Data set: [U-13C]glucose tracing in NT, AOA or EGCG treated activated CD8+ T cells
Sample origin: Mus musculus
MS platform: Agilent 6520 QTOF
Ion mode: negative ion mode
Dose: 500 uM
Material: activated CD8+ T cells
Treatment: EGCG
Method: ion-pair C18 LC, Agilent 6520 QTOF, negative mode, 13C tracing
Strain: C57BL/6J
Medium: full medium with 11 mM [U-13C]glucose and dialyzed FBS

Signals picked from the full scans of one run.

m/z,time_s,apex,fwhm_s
384.028,364,1.5e3,2
406.009,364,1.2e3,2
386.940,364,2.3e3,14
794.866,364,2.3e3,12
827.859,365,2.1e3,10
759.870,365,1.5e3,11
240.930,365,1.7e3,1
1314.111,365,1.2e3,2
1065.813,365,3.0e3,6
181.090,365,1.3e3,3
1427.411,365,1.2e3,8
1540.723,365,2.3e3,7
1371.262,365,2.0e3,10
1337.768,365,1.8e3,9
1359.759,365,1.2e3,8
1302.768,366,4.3e3,10
658.890,366,2.7e3,13
963.835,366,2.2e3,9
1303.274,366,2.2e3,10
1405.075,366,1.2e3,7
1155.796,366,1.1e3,9
895.347,366,4.3e3,9
997.329,366,3.9e3,10
1065.315,366,3.3e3,10
1099.313,366,3.1e3,11
1201.797,366,2.6e3,5
454.926,366,2.6e3,10
318.953,366,2.3e3,19
1167.798,366,1.6e3,10
1133.124,366,1.4e3,9
1031.327,366,3.4e3,13
522.914,366,3.0e3,14
1167.300,366,2.8e3,10
114.989,366,2.2e3,21
1269.095,366,1.6e3,4
1291.774,366,1.3e3,8
827.359,366,4.0e3,10
1133.303,366,3.0e3,10
1269.276,366,2.6e3,10
1405.248,366,2.0e3,10
